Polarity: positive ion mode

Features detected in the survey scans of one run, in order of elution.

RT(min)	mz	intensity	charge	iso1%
7.19	374.280	2.5e1	-	-
7.19	114.972	1.4e1	-	-
7.20	385.145	5.4e1	-	-
7.20	235.165	2.3e1	-	-
7.23	110.013	1.9e1	-	-
7.24	139.980	1.5e1	-	-
7.25	154.988	1.4e1	-	-
7.26	112.959	1.6e1	-	-
7.26	115.963	1.7e1	-	-
7.28	659.120	6.4e1	-	-
7.28	660.135	2.4e1	-	-
7.29	528.153	4.6e1	-	-
7.30	112.013	3.7e1	-	-
7.31	141.956	4.0e1	-	-
7.32	145.932	1.8e1	-	-
7.33	117.933	1.4e1	-	-
7.36	112.953	1.6e1	-	-
7.37	130.962	6.6e1	-	-
7.37	171.987	1.7e1	-	-
7.37	226.174	1.4e1	-	-
7.37	143.957	1.7e1	-	-
7.37	115.958	1.6e1	-	-
7.37	154.984	1.4e1	-	-
7.40	186.954	5.2e1	-	-
7.40	401.170	3.8e1	-	-
7.40	432.104	1.4e1	-	-
7.40	171.991	1.4e1	-	-
7.42	473.122	1.7e1	-	-
7.43	169.970	1.6e1	-	-
7.44	112.011	3.5e1	-	-
7.44	158.001	1.5e1	-	-
7.45	128.949	7.1e1	-	-
7.45	241.883	1.5e1	-	-
7.46	396.208	1.4e1	-	-
7.48	110.015	2.2e1	-	-
7.48	821.173	1.3e1	-	-
7.48	100.506	1.9e1	-	-
7.49	112.014	4.4e1	-	-
7.50	283.053	2.8e1	-	-
7.51	182.967	2.0e1	-	-
7.52	111.981	2.9e1	-	-
7.53	165.126	7.1e1	-	-
7.53	112.955	1.6e1	-	-
7.53	157.997	1.4e1	-	-
7.54	169.971	1.9e1	-	-
7.55	115.961	1.9e1	-	-
7.55	139.985	1.4e1	-	-
7.58	387.163	6.7e1	-	-
7.58	159.114	5.1e1	-	-
7.58	613.294	4.1e1	1	38
7.58	489.351	2.4e1	-	-
7.58	151.109	2.1e1	-	-
7.59	362.283	5.6e1	-	-
7.59	213.143	5.2e1	-	-
7.59	718.395	4.8e1	-	-
7.59	177.122	4.5e1	-	-
7.59	507.361	3.4e1	-	-
7.59	259.201	1.7e1	-	-
7.59	385.159	8.5e1	1	30
7.59	141.958	3.1e1	-	-
7.59	301.243	1.9e1	-	-
7.59	161.126	1.4e1	-	-
7.60	388.169	2.0e1	-	-
7.61	348.266	3.3e1	-	-
7.63	111.980	1.9e1	-	-
7.64	186.956	4.5e1	-	-
7.64	112.012	3.0e1	-	-
7.66	600.297	6.6e1	-	-
7.66	601.302	6.0e1	-	-
7.67	135.114	5.1e1	-	-
7.67	112.014	2.6e1	-	-
7.67	427.184	1.9e1	-	-
7.68	487.222	6.2e1	-	-
7.68	137.129	6.2e1	-	-
7.68	133.098	5.9e1	-	-
7.68	105.066	3.9e1	-	-
7.68	121.100	3.8e1	-	-
7.68	752.290	2.3e1	-	-
7.69	162.133	8.2e1	-	-
7.69	119.084	6.3e1	-	-
7.69	749.285	5.5e1	1	73
7.69	273.077	5.4e1	-	-
7.69	467.256	2.7e1	-	-
7.70	480.232	5.0e1	-	-
7.70	452.215	4.5e1	-	-
7.70	238.148	2.4e1	-	-
7.70	761.274	2.2e1	-	-
7.70	107.085	1.7e1	-	-
7.71	198.155	3.5e1	-	-
7.71	504.206	2.9e1	-	-
7.71	123.075	1.6e1	-	-
7.71	139.982	1.4e1	-	-
7.72	141.960	2.4e1	-	-
7.76	112.016	2.5e1	-	-
7.79	141.957	3.9e1	-	-
7.81	112.953	1.4e1	-	-
7.85	145.926	1.9e1	-	-
7.86	158.000	2.1e1	-	-
7.87	186.956	5.4e1	-	-
7.89	115.962	1.9e1	-	-
7.91	679.242	4.4e1	-	-
7.91	169.976	2.1e1	-	-
7.92	602.342	5.8e1	-	-
7.92	680.250	3.7e1	1	30
7.92	684.249	1.9e1	-	-
7.92	100.505	1.9e1	-	-
7.92	257.221	6.9e1	-	-
7.94	283.235	5.1e1	-	-
7.95	143.954	1.4e1	-	-
7.96	636.214	3.3e1	-	-
7.96	529.260	1.5e1	-	-
7.97	169.970	1.9e1	-	-
7.97	505.266	2.3e1	-	-
7.97	158.003	1.7e1	-	-
7.99	513.280	2.2e1	-	-
8.00	158.005	1.6e1	-	-
8.01	186.953	5.4e1	-	-
8.01	608.293	2.5e1	-	-
8.07	558.153	1.9e1	-	-
8.08	111.981	2.4e1	-	-
8.09	182.953	1.3e1	-	-
8.10	112.958	1.9e1	-	-
8.13	149.019	2.8e1	-	-
8.14	182.980	1.5e1	-	-
8.15	100.504	2.1e1	-	-
8.15	241.881	2.0e1	-	-
8.17	113.961	6.6e1	-	-
8.20	154.981	1.9e1	-	-
8.21	139.986	1.8e1	-	-
8.22	186.955	5.0e1	-	-
8.22	169.972	1.9e1	-	-
8.24	112.013	5.0e1	-	-
8.24	141.958	4.4e1	-	-
8.24	112.958	1.6e1	-	-
8.26	241.884	2.1e1	-	-
8.26	100.507	2.0e1	-	-
8.30	110.016	2.9e1	-	-
8.30	115.960	1.5e1	-	-
8.35	186.955	5.7e1	-	-
8.36	115.965	2.0e1	-	-
8.41	128.951	5.7e1	-	-
8.41	186.953	5.8e1	-	-
8.41	169.975	1.9e1	-	-
8.44	100.502	2.7e1	-	-
8.46	241.881	1.8e1	-	-
8.46	145.934	1.4e1	-	-
8.46	110.013	2.5e1	-	-
8.46	115.961	2.4e1	-	-
8.46	158.001	1.7e1	-	-
8.47	143.964	1.3e1	-	-
8.51	265.100	6.2e1	-	-
8.51	115.964	1.8e1	-	-
8.55	112.953	1.7e1	-	-
8.57	241.876	2.0e1	-	-
8.58	111.981	3.0e1	-	-
8.58	171.988	1.5e1	-	-
8.63	128.949	6.4e1	-	-
8.64	143.954	1.4e1	-	-
8.66	265.100	7.0e1	-	-
8.66	139.981	1.8e1	-	-
8.67	113.961	6.8e1	-	-
8.68	111.984	2.7e1	-	-
8.70	145.928	1.8e1	-	-
8.73	112.013	4.6e1	-	-
8.74	130.964	6.1e1	-	-
8.74	111.979	3.1e1	-	-
8.75	169.971	1.9e1	-	-
8.78	145.932	1.5e1	-	-
8.79	128.948	7.1e1	-	-
8.79	230.246	1.4e1	-	-
8.81	114.966	1.5e1	-	-
8.84	258.886	1.3e1	-	-
8.85	154.979	1.7e1	-	-
8.85	159.963	2.1e1	-	-
8.85	156.965	1.8e1	-	-
8.86	141.956	4.8e1	-	-
8.90	115.961	2.5e1	-	-
8.90	171.989	1.4e1	-	-
8.91	157.995	1.5e1	-	-
8.92	112.955	2.1e1	-	-
8.94	110.015	2.7e1	-	-
8.95	154.989	1.4e1	-	-
8.96	111.520	1.5e1	-	-
8.96	157.079	1.7e1	-	-
8.97	186.954	5.5e1	-	-
8.97	169.973	1.9e1	-	-
8.98	158.001	1.5e1	-	-
8.99	130.962	5.5e1	-	-
8.99	100.506	2.5e1	-	-
9.01	111.980	2.3e1	-	-
9.04	157.079	1.5e1	-	-
9.05	154.986	1.4e1	-	-
9.07	171.994	1.4e1	-	-
9.08	321.043	2.3e1	-	-
9.09	281.096	6.8e1	1	21
9.09	147.060	2.5e1	-	-
9.09	129.050	1.5e1	-	-
9.10	281.100	7.7e1	-	-
9.10	369.163	5.8e1	-	-
9.10	827.255	5.4e1	1	36
9.10	489.101	3.8e1	-	-
9.10	222.046	1.5e1	-	-
9.10	127.033	1.3e1	-	-
9.11	425.127	6.9e1	-	-
9.11	369.159	5.7e1	-	-
9.11	487.094	5.0e1	-	-
9.11	826.246	4.9e1	-	-
9.11	106.073	2.5e1	-	-
9.12	323.043	1.9e1	-	-
9.12	247.002	1.6e1	-	-
9.12	221.043	1.5e1	-	-
9.13	119.049	1.5e1	-	-
9.14	157.995	2.0e1	-	-
9.15	433.236	5.9e1	-	-
9.15	139.980	2.4e1	-	-
9.17	426.135	1.5e1	-	-
9.17	184.980	1.5e1	-	-
9.17	826.258	1.5e1	-	-
9.19	100.505	2.9e1	-	-
9.21	143.957	2.1e1	-	-
9.25	186.956	6.1e1	-	-
9.27	139.980	2.1e1	-	-
9.28	111.515	1.8e1	-	-
9.28	112.012	5.5e1	-	-
9.28	115.965	2.8e1	-	-
9.30	128.949	5.7e1	-	-
9.30	111.981	2.7e1	-	-
9.32	143.959	1.5e1	-	-
9.35	169.978	2.1e1	-	-
9.36	154.987	1.8e1	-	-
9.38	112.014	5.6e1	-	-
9.41	258.886	1.8e1	-	-
9.42	141.958	5.8e1	-	-
9.44	159.958	1.5e1	-	-
9.45	141.000	1.5e1	-	-
9.47	117.934	1.3e1	-	-
9.48	110.015	3.0e1	-	-
9.49	139.986	2.7e1	-	-
9.49	100.505	2.3e1	-	-
9.49	112.958	1.6e1	-	-
9.50	111.518	1.9e1	-	-
9.52	111.977	1.9e1	-	-
9.56	112.952	2.0e1	-	-
9.59	115.961	2.5e1	-	-
9.60	143.956	2.2e1	-	-
9.61	186.956	5.4e1	-	-
9.61	157.998	2.0e1	-	-
9.61	171.994	1.5e1	-	-
9.62	100.010	1.3e1	-	-
9.66	113.958	6.3e1	-	-
9.66	159.961	1.4e1	-	-
9.67	169.972	1.8e1	-	-
9.67	141.957	3.7e1	-	-
9.67	111.980	2.4e1	-	-
9.68	157.999	1.7e1	-	-
9.69	140.992	1.5e1	-	-
9.71	112.956	1.8e1	-	-
9.72	303.881	1.4e1	-	-
9.75	115.963	2.0e1	-	-
9.77	143.950	1.7e1	-	-
9.78	186.956	4.8e1	-	-
9.81	157.080	1.5e1	-	-
9.84	100.506	2.6e1	-	-
9.85	154.984	1.7e1	-	-
9.87	115.961	2.6e1	-	-
9.89	183.079	5.4e1	-	-
9.92	186.952	4.7e1	-	-
9.92	111.517	2.5e1	-	-
9.94	184.978	1.8e1	-	-
9.95	156.974	1.3e1	-	-
9.96	184.985	2.3e1	-	-
9.97	128.948	4.9e1	1	10
9.97	130.960	4.4e1	-	-
9.97	156.963	1.5e1	-	-
10.01	140.993	1.4e1	-	-
10.01	157.996	1.3e1	-	-
10.04	130.964	4.1e1	-	-
10.05	446.247	8.3e1	1	35
10.05	437.185	5.5e1	-	-
10.05	154.987	1.4e1	-	-
10.06	446.241	8.5e1	1	34
10.06	461.262	2.7e1	-	-
10.07	112.013	6.2e1	-	-
10.09	159.963	1.7e1	-	-
10.11	141.955	4.2e1	-	-
10.11	111.976	2.3e1	-	-
10.11	157.076	1.5e1	-	-
10.11	186.951	4.9e1	-	-
10.11	110.014	3.5e1	-	-
10.12	112.515	1.5e1	-	-
10.13	139.982	3.1e1	-	-
10.17	143.953	1.9e1	-	-
10.17	241.879	1.8e1	-	-
10.18	115.961	2.3e1	-	-
10.18	111.514	1.8e1	-	-
10.19	140.988	1.5e1	-	-
10.21	157.086	1.7e1	-	-
10.22	191.180	1.5e1	-	-
10.22	111.519	1.4e1	-	-
10.23	143.957	2.0e1	-	-
10.24	135.115	2.1e1	-	-
10.25	110.016	3.2e1	-	-
10.25	182.970	2.0e1	-	-
10.26	346.288	6.5e1	-	-
10.28	140.993	1.6e1	-	-
10.29	659.353	8.6e1	-	-
10.29	730.271	8.6e1	-	-
10.29	139.987	3.0e1	-	-
10.29	368.138	2.8e1	-	-
10.29	360.312	2.6e1	-	-
10.30	186.956	4.5e1	-	-
10.31	135.112	1.6e1	-	-
10.32	367.144	5.9e1	-	-
10.32	660.344	3.5e1	-	-
10.32	677.360	2.9e1	-	-
10.33	731.269	5.7e1	1	43
10.33	139.983	2.2e1	-	-
10.34	186.952	3.7e1	-	-
10.36	113.010	2.1e1	-	-
10.36	111.981	2.1e1	-	-
10.37	112.514	1.5e1	-	-
10.38	128.950	4.5e1	-	-
10.38	1032.506	3.7e1	-	-
10.38	130.962	3.3e1	-	-
10.38	184.980	2.2e1	-	-
10.39	169.976	1.8e1	-	-
10.39	478.270	1.5e1	-	-
10.40	367.145	3.4e1	-	-
10.42	112.959	1.4e1	-	-
10.43	186.955	3.8e1	-	-
10.43	111.518	2.5e1	-	-
10.43	241.883	2.1e1	-	-
10.44	335.249	5.7e1	-	-
10.44	141.958	5.2e1	-	-
10.45	140.953	1.3e1	-	-
10.46	186.951	3.8e1	-	-
10.46	130.965	3.8e1	-	-
10.48	540.298	4.5e1	-	-
10.48	492.258	4.3e1	-	-
10.49	241.874	1.5e1	-	-
10.50	112.014	6.3e1	-	-
10.50	143.955	2.5e1	-	-
10.51	141.959	4.2e1	-	-
10.51	139.985	3.1e1	-	-
10.52	186.956	4.5e1	-	-
10.53	110.015	3.2e1	-	-
10.54	154.989	1.6e1	-	-
10.54	115.962	3.0e1	-	-
10.54	111.519	1.9e1	-	-
10.56	241.881	2.2e1	-	-
10.56	368.122	1.9e1	-	-
10.56	275.199	1.7e1	-	-
10.57	617.242	3.5e1	-	-
10.58	730.268	7.8e1	1	61
10.58	695.393	4.3e1	-	-
10.59	261.213	3.3e1	-	-
10.60	293.209	2.1e1	-	-
10.60	367.133	3.2e1	-	-
10.61	139.982	3.1e1	-	-
10.61	140.994	1.4e1	-	-
10.65	354.266	3.7e1	-	-
10.65	130.962	2.9e1	-	-
10.65	113.011	1.6e1	-	-
10.66	111.516	2.7e1	-	-
10.67	241.885	1.9e1	-	-
10.70	617.243	3.3e1	-	-
10.71	130.965	2.9e1	-	-
10.72	182.977	1.5e1	-	-
10.73	241.877	1.5e1	-	-
10.74	139.982	2.9e1	-	-
10.77	141.954	4.0e1	-	-
10.77	157.081	2.0e1	-	-
10.77	112.512	1.4e1	-	-
10.79	130.962	3.0e1	-	-
10.79	184.984	2.4e1	-	-
10.81	128.947	4.2e1	-	-
10.82	143.960	2.9e1	-	-
10.84	113.961	5.3e1	-	-
10.84	186.953	5.0e1	-	-
10.84	112.964	1.4e1	-	-
10.85	143.956	3.1e1	-	-
10.86	113.011	1.6e1	-	-
10.87	186.961	4.1e1	-	-
10.87	169.974	1.8e1	-	-
10.87	139.987	3.5e1	-	-
10.89	110.015	3.5e1	-	-
10.90	154.993	1.4e1	-	-
10.92	141.957	4.9e1	-	-
10.92	130.965	3.7e1	-	-
10.93	112.514	1.9e1	-	-
10.93	157.998	1.5e1	-	-
10.94	117.960	1.3e1	-	-
10.95	186.951	3.9e1	-	-
10.97	577.269	3.2e1	-	-
10.98	157.079	1.4e1	-	-
10.98	1016.521	2.1e1	-	-
11.00	130.964	2.6e1	-	-
11.01	494.314	1.8e1	-	-
11.01	113.011	1.8e1	-	-
11.01	432.884	1.4e1	-	-
